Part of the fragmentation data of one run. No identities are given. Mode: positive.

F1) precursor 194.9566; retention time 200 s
[100.0249, 12] [117.1156, 63] [135.0715, 49] [149.0385, 32] [151.9276, 86] [154.8014, 13] [174.9605, 100] [175.9274, 39] [177.0025, 94] [177.9883, 7]

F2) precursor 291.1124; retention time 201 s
[123.0408, 26] [150.9581, 5] [166.9663, 9] [192.9886, 57] [194.9401, 27] [204.9399, 6] [230.1812, 9] [231.0311, 16] [245.0543, 6] [255.0075, 7] [266.9112, 14] [271.0444, 6] [273.0051, 100] [273.9871, 12]

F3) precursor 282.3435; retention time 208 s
[109.1067, 8] [125.0812, 8] [151.1118, 9] [152.9572, 8] [163.0725, 18] [177.0910, 14] [204.9504, 9] [227.0147, 12] [247.1914, 85] [248.1279, 12] [249.0414, 14] [263.1656, 36] [265.1705, 100] [266.2072, 11]

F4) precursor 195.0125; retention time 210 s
[123.0843, 24] [126.0219, 22] [134.9281, 25] [165.1157, 31] [165.9890, 7] [174.8323, 5] [175.9947, 48] [177.0021, 100] [177.8031, 18] [179.0530, 12]

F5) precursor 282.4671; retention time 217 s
[111.0529, 16] [135.1375, 18] [149.1203, 10] [153.0618, 10] [163.0908, 13] [165.1438, 12] [191.1340, 17] [205.0968, 20] [221.0570, 17] [247.2328, 100] [248.2454, 13] [248.9945, 36] [263.0009, 17] [265.2025, 88]

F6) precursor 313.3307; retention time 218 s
[135.1323, 94] [137.0811, 69] [145.0937, 100] [173.0996, 79] [174.0432, 53] [200.9595, 62] [212.8467, 53] [252.0065, 97] [255.1783, 62] [258.2294, 51] [262.9594, 69] [268.0071, 92] [294.0405, 86] [295.8612, 78]

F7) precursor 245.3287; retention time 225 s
[105.1197, 18] [120.1065, 94] [121.0522, 33] [167.1469, 32] [183.2230, 22] [185.0324, 44] [199.0549, 32] [217.0952, 100] [226.0518, 35] [226.9641, 19] [228.0003, 22] [228.8840, 18] [229.9246, 20] [242.0222, 16]

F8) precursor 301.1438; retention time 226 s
[187.1885, 8] [210.9420, 5] [218.0400, 5] [243.1468, 4] [257.0453, 6] [265.1230, 6] [274.2372, 5] [280.7999, 9] [281.0710, 8] [282.0883, 8] [283.0560, 100] [283.2596, 11] [284.0195, 20]

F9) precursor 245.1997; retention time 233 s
[120.0753, 100] [131.0366, 19] [132.9595, 23] [149.0842, 17] [151.1002, 26] [170.8030, 13] [184.9811, 20] [199.2115, 19] [199.8879, 19] [215.0840, 16] [217.0644, 60] [225.0254, 28] [225.9669, 27] [227.8288, 17]

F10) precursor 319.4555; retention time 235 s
[161.0347, 11] [205.0246, 7] [217.0438, 7] [230.9797, 35] [249.0484, 11] [264.9953, 8] [267.0054, 24] [275.0210, 14] [283.0972, 100] [284.0564, 20] [300.2470, 10] [301.1116, 95] [302.1123, 31] [303.1078, 7]

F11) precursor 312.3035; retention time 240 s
[117.0800, 11] [145.0645, 73] [146.1140, 6] [175.0494, 5] [177.0288, 100] [178.0254, 10] [187.9840, 60] [189.0026, 8] [295.0337, 7]

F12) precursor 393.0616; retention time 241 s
[113.0395, 39] [148.9643, 86] [166.9854, 34] [229.0874, 36] [248.9594, 36] [268.1021, 100] [279.0400, 31] [299.9651, 37] [349.0483, 30] [373.9928, 31] [375.0572, 55] [375.2577, 51] [376.0252, 41] [377.3083, 32]

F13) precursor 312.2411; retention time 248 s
[117.0240, 11] [139.0842, 10] [145.0245, 56] [177.0108, 100] [188.0171, 49] [219.2299, 13] [257.0894, 19] [263.3029, 16] [274.9552, 18] [275.1210, 15] [293.0759, 45] [294.0701, 21] [295.0020, 31] [310.2314, 21]

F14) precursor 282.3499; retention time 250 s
[121.0529, 12] [135.0727, 11] [149.0537, 12] [151.1156, 14] [163.1089, 13] [205.0179, 12] [221.0398, 11] [247.1884, 100] [248.2396, 15] [248.9880, 18] [263.1229, 31] [264.1094, 20] [265.1859, 76] [266.0811, 15]

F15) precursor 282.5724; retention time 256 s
[135.0792, 11] [149.1662, 23] [177.1555, 11] [191.1871, 14] [198.1473, 10] [204.9670, 19] [210.9957, 10] [247.2127, 77] [248.1977, 17] [249.0475, 15] [254.0956, 11] [255.0096, 12] [263.1185, 44] [265.1993, 100]

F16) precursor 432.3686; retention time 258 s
[387.0442, 10] [397.0262, 6] [403.0855, 41] [404.0803, 6] [413.0759, 9] [413.9572, 5] [415.1757, 100] [416.1666, 13]

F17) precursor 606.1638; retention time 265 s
[489.9964, 16] [518.0035, 100] [519.0087, 41] [519.9929, 9] [534.0081, 5] [544.9554, 5] [561.9714, 70] [562.9330, 21] [563.9668, 6] [588.9839, 6]

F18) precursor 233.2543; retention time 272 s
[128.0532, 11] [149.0556, 16] [161.0218, 21] [173.0346, 52] [177.1784, 16] [181.0995, 17] [187.1317, 25] [189.9684, 14] [191.0610, 19] [203.9836, 40] [204.9966, 100] [213.0923, 43] [214.0794, 47] [215.1048, 49]

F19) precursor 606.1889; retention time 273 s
[329.0700, 43] [331.1424, 39] [517.0013, 58] [517.9307, 38] [561.9825, 100] [562.9658, 50] [569.8979, 47] [571.0444, 64] [586.6205, 39] [587.8757, 45] [588.1902, 41] [589.4907, 39] [590.0082, 38] [591.5850, 39]

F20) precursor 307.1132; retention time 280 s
[191.0106, 31] [219.0326, 100] [220.0419, 18] [243.0674, 21] [244.9960, 22] [247.0343, 40] [261.0676, 57] [272.9878, 21] [278.1489, 25] [279.0157, 38] [287.1097, 85] [288.1457, 26] [288.9296, 37] [289.1180, 30]

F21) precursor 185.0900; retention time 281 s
[122.9592, 52] [138.9726, 51] [139.9596, 43] [140.9593, 83] [141.8961, 20] [142.1176, 82] [155.8607, 13] [161.8305, 14] [164.9610, 100] [178.8618, 10]

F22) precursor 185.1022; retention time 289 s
[141.9575, 100] [142.8970, 29] [159.9167, 27] [160.8344, 26] [161.0293, 23] [164.9903, 73] [167.8656, 46] [168.0585, 48]

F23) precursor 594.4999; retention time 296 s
[189.9950, 99] [191.0205, 25] [234.0485, 55] [235.0261, 100] [377.8615, 62] [378.3222, 23] [378.9029, 53] [379.8250, 59] [380.0436, 20] [478.0082, 24] [513.9552, 97] [514.9020, 27] [549.9760, 54] [551.9547, 26]

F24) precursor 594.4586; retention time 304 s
[235.0252, 18] [338.9494, 17] [364.9783, 19] [384.9546, 22] [499.0574, 29] [513.9853, 23] [533.1461, 16] [540.9790, 17] [549.9547, 26] [556.9659, 16] [558.8408, 17] [559.0483, 22] [575.9639, 100] [576.9988, 28]

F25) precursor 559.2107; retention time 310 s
[315.0633, 6] [323.0208, 5] [338.9995, 9] [348.9531, 17] [360.1820, 11] [364.9822, 24] [366.0266, 6] [367.0158, 11] [497.0274, 9] [499.0013, 100] [500.0180, 30] [540.5854, 5] [541.0059, 31] [541.9542, 8]

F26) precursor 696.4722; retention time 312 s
[385.1104, 7] [437.1213, 8] [574.0286, 8] [619.9993, 9] [637.0528, 8] [658.9594, 22] [660.1320, 17] [661.0010, 15] [677.0418, 21] [677.8977, 25] [678.1619, 25] [679.1518, 40] [679.3903, 9] [679.8207, 100]

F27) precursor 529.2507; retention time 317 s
[207.0696, 5] [219.0397, 6] [294.9924, 9] [310.9634, 23] [311.9808, 5] [322.9862, 100] [323.9658, 28] [324.9615, 5] [470.0379, 6] [484.9865, 21] [485.9844, 6] [486.9641, 5] [511.0043, 18] [511.9825, 5]

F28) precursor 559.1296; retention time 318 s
[218.9310, 6] [339.0032, 14] [339.9877, 6] [348.9751, 20] [349.9736, 8] [365.0056, 25] [366.9160, 7] [497.0375, 6] [498.9982, 100] [499.9833, 25] [514.9880, 12] [540.0167, 6] [540.9708, 38] [543.0229, 27]

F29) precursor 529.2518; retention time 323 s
[219.0403, 6] [294.9488, 11] [310.9311, 22] [311.9492, 6] [322.9733, 100] [323.9949, 24] [324.9951, 6] [469.9988, 8] [485.0284, 25] [486.0190, 9] [486.9805, 4] [493.0049, 5] [510.9871, 18] [511.9700, 10]

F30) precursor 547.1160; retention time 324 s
[322.9587, 25] [443.1080, 4] [485.0604, 82] [486.0923, 35] [503.0440, 9] [511.0946, 5] [528.0697, 9] [528.9910, 100] [530.0137, 35] [530.9849, 5]

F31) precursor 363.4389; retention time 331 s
[145.0982, 10] [175.1476, 17] [191.1058, 11] [203.1375, 10] [211.0502, 13] [257.1233, 11] [281.1372, 11] [287.0972, 11] [309.1157, 12] [326.1609, 14] [327.1071, 59] [344.1522, 12] [345.1210, 100] [346.1102, 11]

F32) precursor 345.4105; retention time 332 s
[187.0753, 8] [201.1024, 5] [205.1402, 4] [221.0911, 6] [241.0987, 4] [259.0541, 8] [281.0823, 5] [285.1856, 6] [287.0453, 10] [299.1453, 8] [309.1223, 23] [326.1472, 10] [327.1410, 100] [328.1406, 16]

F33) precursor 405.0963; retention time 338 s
[247.0953, 100] [248.1253, 17] [249.0867, 4] [251.1427, 4] [265.1387, 9] [359.2556, 6] [385.1320, 6] [387.1413, 47] [388.1826, 12] [389.1571, 5]

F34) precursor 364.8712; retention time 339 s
[175.1465, 6] [187.0869, 6] [189.0673, 6] [193.1462, 5] [287.1158, 6] [293.1746, 6] [311.1636, 18] [327.1739, 15] [329.1721, 70] [330.2292, 12] [345.1441, 32] [346.0887, 8] [347.1656, 100] [348.1674, 17]

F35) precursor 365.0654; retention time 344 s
[189.1144, 8] [311.1432, 18] [312.2009, 5] [329.1801, 58] [330.1559, 12] [345.1635, 7] [347.1574, 100] [348.1734, 15]

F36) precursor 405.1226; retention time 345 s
[245.1122, 11] [246.1079, 6] [247.1363, 100] [263.0849, 10] [265.1410, 53] [266.1858, 13] [298.0885, 8] [345.0656, 7] [357.1926, 7] [359.1370, 11] [385.1390, 31] [387.1378, 89] [388.1917, 19] [389.1911, 19]

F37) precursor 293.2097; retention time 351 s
[239.0685, 9] [257.0418, 82] [258.0620, 13] [275.0414, 100] [276.0126, 12]

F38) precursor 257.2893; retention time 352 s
[169.0532, 6] [186.9888, 9] [195.0364, 17] [198.0207, 20] [201.0009, 36] [202.0533, 7] [210.9798, 16] [215.0432, 27] [225.1674, 13] [229.0468, 100] [229.9574, 16] [238.9680, 87] [239.9937, 6] [243.0175, 10]

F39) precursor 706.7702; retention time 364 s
[380.3318, 6] [398.3156, 35] [399.3394, 10] [560.3765, 100] [561.3127, 41] [562.3262, 6]

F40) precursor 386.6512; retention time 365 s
[162.9385, 8] [227.0819, 26] [229.1313, 11] [245.0915, 33] [247.1212, 52] [248.1456, 8] [303.1032, 8] [327.0938, 5] [341.1968, 7] [351.1148, 10] [367.1591, 76] [368.1351, 24] [369.1677, 100] [370.1409, 21]

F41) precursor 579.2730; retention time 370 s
[220.9655, 9] [299.0170, 13] [324.9972, 14] [481.0347, 8] [497.0309, 45] [498.0573, 12] [499.0418, 9] [501.0385, 20] [515.0217, 22] [524.9663, 12] [525.9856, 8] [543.0256, 36] [561.0329, 100] [561.9821, 24]

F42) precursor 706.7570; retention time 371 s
[366.3255, 5] [398.3034, 37] [399.3105, 9] [560.3077, 100] [561.2998, 26] [562.3398, 8] [695.9907, 5]

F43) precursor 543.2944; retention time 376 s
[278.9538, 8] [280.0108, 5] [324.9656, 100] [325.9350, 15] [497.0222, 4] [498.9991, 11] [514.9613, 6] [525.0000, 7]

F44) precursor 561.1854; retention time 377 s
[324.9736, 62] [325.9125, 23] [453.0286, 22] [471.0481, 16] [472.1017, 21] [497.0207, 29] [497.9850, 11] [499.0677, 48] [515.0342, 42] [515.9733, 12] [516.9979, 24] [524.9889, 11] [543.0270, 100] [544.0011, 25]

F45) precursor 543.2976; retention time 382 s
[278.9917, 5] [324.9750, 100] [325.9584, 17] [497.0188, 4] [499.0377, 11] [515.0103, 9] [524.9991, 8]

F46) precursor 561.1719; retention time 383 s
[324.9647, 72] [325.9839, 15] [453.0782, 24] [471.0584, 24] [481.0389, 19] [497.0348, 39] [498.0146, 19] [499.0212, 43] [515.0184, 63] [516.0220, 26] [517.0950, 13] [524.9752, 13] [542.9978, 100] [543.9973, 26]

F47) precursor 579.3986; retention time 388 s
[445.0102, 5] [471.0789, 7] [473.1104, 8] [487.0187, 8] [515.0179, 7] [517.0643, 4] [533.0223, 100] [534.0255, 27] [535.0144, 6] [561.0044, 13]

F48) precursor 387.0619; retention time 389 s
[162.9855, 6] [229.1070, 32] [230.0725, 4] [245.0984, 25] [247.0875, 37] [341.2427, 9] [367.0732, 7] [369.1503, 100] [370.1512, 23]

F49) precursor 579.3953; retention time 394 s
[334.9307, 13] [471.0416, 12] [473.0399, 10] [487.0371, 11] [515.0371, 9] [517.0623, 9] [524.9919, 7] [533.0021, 100] [534.0004, 29] [534.9975, 7] [542.9691, 10] [561.0118, 30] [561.9955, 13] [562.9982, 6]

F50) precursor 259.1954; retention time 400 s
[181.0533, 44] [185.0020, 100] [187.0219, 60] [188.0216, 37] [191.1155, 26] [214.9906, 42] [216.7670, 4] [231.1158, 20] [241.1382, 7]

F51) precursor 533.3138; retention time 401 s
[284.9730, 42] [286.0134, 6] [453.0413, 33] [454.0846, 11] [468.9956, 6] [471.0545, 38] [472.0388, 8] [487.0431, 12] [489.0580, 28] [490.0556, 11] [497.0233, 70] [498.0160, 22] [515.0226, 100] [515.9968, 29]

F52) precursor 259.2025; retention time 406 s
[123.1048, 25] [143.0534, 35] [191.0268, 100] [200.9594, 37] [212.9680, 34] [214.1158, 31] [217.1467, 24] [218.9255, 27] [220.9010, 81] [221.0529, 28] [230.9025, 52] [239.0110, 62] [239.9372, 84] [240.9992, 64]

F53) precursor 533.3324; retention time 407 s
[285.0013, 44] [453.0598, 30] [454.1500, 7] [469.1072, 7] [471.0474, 26] [472.0863, 13] [487.0813, 15] [489.0125, 30] [490.0134, 10] [497.0424, 74] [498.0754, 21] [514.9810, 100] [516.0443, 25] [517.0217, 7]

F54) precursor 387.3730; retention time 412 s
[162.9945, 10] [229.0899, 90] [230.0985, 15] [247.0906, 100] [248.1584, 14] [339.2661, 4] [341.1392, 14] [342.1827, 6] [367.2024, 23] [368.2027, 8] [369.1516, 47] [370.2037, 10]

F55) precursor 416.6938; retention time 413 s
[199.1239, 11] [217.1239, 5] [238.1382, 10] [302.1080, 100] [303.1164, 18] [304.1047, 5] [312.1375, 59] [313.1174, 11] [330.0919, 10]

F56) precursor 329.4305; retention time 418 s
[119.0389, 7] [147.1031, 14] [187.0994, 24] [189.0747, 14] [221.0657, 12] [247.0478, 11] [251.0579, 11] [255.1328, 10] [269.1334, 9] [273.1047, 18] [293.1363, 55] [294.1521, 8] [311.1474, 100] [312.1830, 22]

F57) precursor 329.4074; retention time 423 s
[147.1102, 15] [185.0628, 7] [187.0985, 27] [189.1493, 11] [201.1342, 9] [233.0950, 7] [251.1306, 12] [255.0844, 12] [273.1027, 22] [283.1563, 8] [293.1545, 47] [294.0788, 9] [311.1602, 100] [312.1686, 20]

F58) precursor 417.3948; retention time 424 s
[134.1106, 5] [219.0330, 9] [304.1097, 100] [305.1172, 18] [399.1196, 5] [401.1186, 11]

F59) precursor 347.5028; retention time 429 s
[221.0896, 7] [311.1555, 11] [329.1651, 100] [330.1503, 24]

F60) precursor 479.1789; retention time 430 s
[272.9580, 6] [387.0260, 16] [388.0128, 8] [415.0074, 100] [415.9758, 24] [416.9681, 6] [429.9277, 7] [433.0123, 45] [434.0278, 11] [435.0356, 5] [443.0018, 18] [450.9991, 14] [461.0089, 28] [461.9508, 7]

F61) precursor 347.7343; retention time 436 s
[185.1071, 4] [187.1469, 6] [189.1009, 5] [203.0792, 7] [221.0794, 18] [251.1156, 7] [293.1152, 7] [311.1467, 17] [312.2061, 4] [313.1638, 5] [329.1572, 100] [330.1390, 22] [331.1513, 8]

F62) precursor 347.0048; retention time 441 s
[145.0722, 6] [187.1155, 8] [217.1421, 7] [287.1236, 60] [288.1328, 7] [291.0895, 10] [293.1477, 8] [299.1333, 7] [309.1467, 32] [311.1711, 8] [327.1386, 100] [328.1571, 19] [329.1645, 70] [330.1757, 19]

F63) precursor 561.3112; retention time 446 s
[340.9609, 41] [341.9935, 11] [497.0157, 44] [498.1005, 15] [499.0156, 13] [501.0225, 25] [502.0075, 9] [515.0371, 100] [516.0381, 26] [517.0809, 13] [525.0098, 92] [526.0082, 31] [542.9954, 80] [543.9872, 24]

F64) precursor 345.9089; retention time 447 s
[145.0937, 12] [147.0729, 10] [187.1723, 12] [201.1205, 10] [287.1354, 64] [288.1035, 14] [291.1091, 11] [293.1526, 13] [299.1523, 19] [309.1453, 43] [311.1862, 30] [327.1352, 100] [328.1614, 21] [329.1295, 100]

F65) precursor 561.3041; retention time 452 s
[203.0643, 10] [340.9704, 45] [497.0257, 45] [498.0223, 15] [499.0365, 14] [500.9841, 24] [502.0302, 11] [515.0410, 100] [516.0428, 33] [517.0227, 9] [525.0176, 78] [526.0262, 33] [543.0107, 84] [543.9855, 18]

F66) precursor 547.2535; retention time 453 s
[216.9669, 12] [245.0010, 4] [257.0607, 6] [273.0151, 27] [274.0064, 4] [274.9941, 100] [275.9894, 14] [461.0219, 12] [470.1149, 5] [496.9550, 4] [498.0475, 8]

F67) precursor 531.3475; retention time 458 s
[217.0416, 15] [245.0262, 4] [259.0208, 100] [260.0206, 14] [273.0167, 37] [274.0176, 6] [315.0005, 4] [445.0369, 14] [467.0016, 4] [485.0301, 7] [487.1049, 16] [488.1111, 6] [513.0002, 12]

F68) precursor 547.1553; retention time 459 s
[245.9401, 22] [271.0012, 26] [273.0430, 53] [275.0167, 71] [300.9797, 18] [467.1208, 17] [469.0150, 17] [485.0240, 19] [501.0102, 18] [511.0321, 28] [518.0759, 17] [528.0121, 53] [528.9796, 100] [530.0613, 18]

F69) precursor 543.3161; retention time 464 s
[175.0127, 19] [203.0161, 21] [244.9845, 100] [245.9431, 16] [246.9918, 4] [296.9825, 27] [299.0150, 70] [300.0187, 11] [324.9756, 8] [497.0309, 6] [515.0299, 32] [516.1588, 5] [524.9942, 30] [526.0473, 7]

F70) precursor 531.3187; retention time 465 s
[217.0161, 16] [259.0002, 100] [260.0013, 15] [272.9866, 45] [274.0422, 7] [314.9939, 5] [445.0625, 16] [457.0706, 5] [467.0388, 5] [469.0511, 5] [485.0166, 8] [512.0466, 7] [512.9679, 12] [514.1509, 5]

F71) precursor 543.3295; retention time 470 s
[175.0241, 14] [203.0365, 19] [244.9776, 73] [245.9701, 11] [296.9894, 20] [299.0189, 60] [299.9739, 11] [475.0392, 11] [497.0263, 13] [506.9767, 26] [515.0216, 25] [524.0098, 12] [525.0067, 100] [526.0146, 30]

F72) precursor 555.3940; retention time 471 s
[437.0505, 14] [438.0620, 6] [441.0767, 6] [451.0259, 12] [469.0233, 16] [470.0693, 4] [483.0321, 13] [511.0267, 13] [512.0278, 5] [513.0229, 9] [527.0296, 100] [528.0204, 36] [529.0261, 6]

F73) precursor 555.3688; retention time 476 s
[437.0057, 13] [441.0689, 6] [451.0535, 10] [469.0369, 12] [470.0556, 4] [483.0344, 13] [484.0658, 4] [511.0142, 10] [512.0566, 5] [513.0366, 6] [527.0122, 100] [528.0046, 28] [528.9982, 4]

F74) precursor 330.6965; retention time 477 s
[161.1344, 5] [187.1377, 11] [189.1400, 15] [190.1703, 5] [191.1492, 10] [203.0637, 5] [221.0186, 6] [277.1410, 9] [293.1523, 9] [295.1501, 43] [296.1450, 7] [311.1278, 27] [313.1659, 100] [314.1650, 24]

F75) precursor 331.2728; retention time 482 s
[187.1453, 5] [189.1338, 11] [191.1524, 10] [295.1830, 33] [296.1838, 10] [313.1732, 100] [314.1431, 18]

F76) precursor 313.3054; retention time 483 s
[161.0503, 9] [187.0473, 12] [189.1662, 35] [191.1113, 16] [201.1460, 10] [253.0736, 20] [255.1368, 17] [267.1611, 78] [268.1298, 10] [270.1584, 26] [271.0733, 19] [277.1272, 25] [295.1692, 100] [296.1724, 22]

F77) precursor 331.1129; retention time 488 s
[147.0836, 10] [187.1203, 14] [189.1440, 20] [221.0850, 10] [247.0666, 8] [273.0776, 16] [283.2027, 7] [293.1179, 41] [294.1161, 8] [295.1592, 23] [311.1618, 100] [312.1272, 21] [313.1406, 78] [314.1725, 13]

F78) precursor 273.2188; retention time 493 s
[196.9912, 30] [197.1790, 94] [199.0216, 75] [210.1779, 74] [214.1464, 81] [224.9593, 100] [230.9907, 84] [240.9624, 80] [254.8968, 85] [259.1150, 72]

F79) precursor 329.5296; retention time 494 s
[145.0579, 10] [187.1711, 13] [188.1160, 10] [189.1583, 15] [201.0913, 15] [237.1138, 11] [251.1741, 14] [255.0787, 10] [269.0940, 8] [273.0638, 19] [283.1042, 11] [293.1386, 54] [311.1388, 100] [312.1782, 18]

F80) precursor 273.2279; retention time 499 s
[104.0684, 15] [132.9281, 14] [205.1606, 19] [209.0592, 19] [215.2458, 16] [227.0232, 76] [229.2407, 17] [237.1048, 29] [241.0180, 72] [243.0517, 18] [245.0698, 22] [253.1660, 34] [254.2673, 53] [255.1668, 100]

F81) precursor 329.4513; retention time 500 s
[119.0722, 9] [145.0534, 15] [147.1134, 10] [187.1282, 40] [189.1462, 11] [201.1336, 12] [251.1371, 14] [255.0735, 13] [273.0818, 19] [275.1011, 9] [293.1170, 57] [294.1311, 11] [311.1563, 100] [312.1330, 13]

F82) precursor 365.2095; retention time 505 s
[197.0594, 45] [203.1050, 8] [215.0675, 20] [223.1112, 27] [235.1681, 10] [241.0727, 10] [309.1445, 31] [311.1816, 12] [317.1794, 13] [327.1511, 38] [329.2044, 44] [345.1516, 100] [346.1452, 16] [347.1706, 44]

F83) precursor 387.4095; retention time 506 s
[162.9980, 4] [237.0455, 23] [245.1256, 35] [246.1045, 16] [274.9890, 12] [301.0003, 4] [341.1552, 100] [342.1365, 22] [369.1409, 17]

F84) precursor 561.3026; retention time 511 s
[273.0165, 15] [471.0085, 11] [481.0578, 38] [487.0558, 10] [497.0271, 40] [498.0111, 12] [499.0590, 49] [500.0160, 12] [515.0255, 19] [525.0204, 31] [526.0072, 11] [543.0241, 100] [544.0222, 30] [545.0378, 10]

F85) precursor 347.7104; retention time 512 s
[171.0118, 12] [177.0797, 12] [187.1259, 20] [203.0951, 13] [211.0767, 12] [221.1027, 34] [223.0607, 27] [251.1043, 12] [293.1447, 27] [311.1642, 52] [312.1302, 12] [329.1324, 100] [330.1705, 26] [331.1276, 12]

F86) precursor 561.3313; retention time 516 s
[272.9978, 11] [471.0435, 10] [481.0677, 29] [482.0514, 9] [497.0354, 44] [498.0404, 16] [499.0244, 41] [499.9969, 11] [515.0101, 18] [516.0083, 7] [525.0181, 33] [525.9261, 8] [543.0063, 100] [543.9883, 32]

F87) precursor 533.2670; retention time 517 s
[453.0659, 7] [454.0825, 4] [469.0898, 15] [469.9664, 4] [489.0414, 6] [496.9925, 13] [498.0181, 5] [515.0225, 100] [515.9996, 26] [517.0519, 7]

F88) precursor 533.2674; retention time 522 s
[453.0426, 7] [469.0389, 11] [471.1229, 5] [489.0766, 6] [497.0527, 11] [498.0200, 4] [515.0147, 100] [516.0093, 36] [517.0271, 8]

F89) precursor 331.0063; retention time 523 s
[187.1132, 5] [189.1439, 14] [191.0824, 9] [221.0200, 7] [223.0712, 10] [251.1849, 5] [267.1691, 5] [277.1923, 8] [295.1516, 52] [296.0992, 9] [311.2429, 12] [312.1579, 5] [313.1799, 100] [314.1658, 23]

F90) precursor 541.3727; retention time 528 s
[485.0561, 26] [486.0069, 9] [497.9896, 8] [498.9930, 100] [500.0180, 28] [500.9865, 6] [512.9949, 92] [513.9884, 25] [515.0057, 6] [525.9604, 10]

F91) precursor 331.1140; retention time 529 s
[145.1016, 10] [187.1718, 15] [189.1327, 18] [191.1263, 12] [201.1517, 12] [221.1105, 10] [273.0847, 13] [277.1971, 11] [293.1374, 31] [295.1953, 39] [311.1281, 100] [312.1308, 21] [313.1974, 100] [314.1634, 13]

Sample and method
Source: Fungi
Mass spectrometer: amaZon X
Preparation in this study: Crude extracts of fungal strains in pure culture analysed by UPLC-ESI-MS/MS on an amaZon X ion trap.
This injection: material: crude extract of pure fungal culture; method: UPLC-ESI-MS/MS, amaZon X; setting: root endosphere isolate
Title: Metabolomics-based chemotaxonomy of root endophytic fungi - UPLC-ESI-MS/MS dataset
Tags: Endophytes, Fungi
